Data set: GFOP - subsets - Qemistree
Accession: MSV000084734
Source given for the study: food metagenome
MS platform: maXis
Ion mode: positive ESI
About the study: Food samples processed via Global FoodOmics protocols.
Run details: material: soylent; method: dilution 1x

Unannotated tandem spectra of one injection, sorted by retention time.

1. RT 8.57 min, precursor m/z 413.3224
# Abundant (30-100%)
413.3213
# Less abundant (5-30%)
184.0723,337.2053
# Low abundance (0-5%)
159.1154,149.1268,319.1862,411.2970

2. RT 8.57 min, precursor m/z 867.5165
# Abundant (30-100%)
607.4891,313.2712,277.2151,608.4929,351.2501,589.4790
# Less abundant (5-30%)
184.0729,590.4830,314.2737,278.2179,239.2352,259.2069,467.3720,352.2539,587.4634,605.4733,333.2411,121.1000,147.1166,293.2099,609.4917,95.0862

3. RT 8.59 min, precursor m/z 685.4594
# Abundant (30-100%)
685.4595
# Less abundant (5-30%)
333.2025,683.4432,389.2297
# Low abundance (0-5%)
589.4792,325.2079,682.4916,390.2295,184.0708,334.2050,682.4365,277.2146,599.3901,391.2439,590.4854,335.2149,326.2177,335.2552,600.3942,375.2453,123.1144,317.2050

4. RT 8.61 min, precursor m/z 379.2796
# Abundant (30-100%)
379.2784
# Less abundant (5-30%)
339.2165,184.0706,357.2331,340.2223

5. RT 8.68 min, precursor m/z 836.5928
# Abundant (30-100%)
184.0716
# Less abundant (5-30%)
836.5943,655.4849,779.4760,185.0748,656.4913
# Low abundance (0-5%)
818.5854,678.4645,780.4800,819.5853,800.5737,718.4993,653.4692,86.0962,679.4674,124.9993,834.5765

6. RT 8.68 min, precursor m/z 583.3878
# Abundant (30-100%)
583.3873
# Less abundant (5-30%)
117.0893
# Low abundance (0-5%)
389.2455,447.2925,313.1951,175.1314,563.3716,233.1714,558.0103,505.3304,371.2379,157.1016,506.3523,331.2055,580.3705,487.3230,580.8671,184.0719,59.0510,429.2783,503.3119,475.9939

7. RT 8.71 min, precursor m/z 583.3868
# Abundant (30-100%)
583.3857
# Less abundant (5-30%)
397.3653,558.0129,117.0894,447.2906,175.1325
# Low abundance (0-5%)
580.3479,505.3302,389.2527,233.1708,313.1937,371.2285,564.3749,539.2886,331.2079,563.3707,390.2493,448.2940,580.8439,467.3688,133.0806,184.0705

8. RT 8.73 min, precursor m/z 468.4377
# Abundant (30-100%)
466.5312,368.3491,311.2920,468.4389
# Less abundant (5-30%)
369.3522,188.0678,328.3169,312.2904
# Low abundance (0-5%)
184.0703,102.0850,159.0882,369.3183

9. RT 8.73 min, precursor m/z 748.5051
# Abundant (30-100%)
607.4857,277.2135,313.2706,608.4891,351.2491,589.4763,493.3846,533.4152
# Less abundant (5-30%)
615.4922,314.2732,748.5092,259.2017,184.0721,590.4813,352.2516,633.5040,239.2347,278.2162,633.4442,534.4156,745.4639,147.1142

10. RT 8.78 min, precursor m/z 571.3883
# Abundant (30-100%)
368.3472,115.0742
# Less abundant (5-30%)
369.3520,311.2899,568.4496,445.2735,387.2292,561.3585,569.4526,123.1151,329.1898,117.0891,184.0706,311.1812,312.2921,503.3118,102.0900,175.1340,173.1163,133.0890,447.2985,369.2237

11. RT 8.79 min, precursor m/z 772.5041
# Abundant (30-100%)
633.5018,184.0717,613.4765,615.4880,351.2476,277.2145,631.4870
# Less abundant (5-30%)
634.5028,337.2703,491.3696,614.4779,339.2826,616.4974,595.4653,673.4985,279.2270,117.0894,353.2648,135.1150,629.4772,632.4909,261.2207

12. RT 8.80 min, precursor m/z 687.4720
# Abundant (30-100%)
687.4725,685.4540
# Less abundant (5-30%)
335.2151,684.4435,391.2410
# Low abundance (0-5%)
685.9472,333.1984,184.0688,531.4352,389.2258,336.2225,117.0915,577.3638,392.2464,175.1345,557.3741,313.2701,375.2464,319.2191,334.2014,575.3929,505.3880
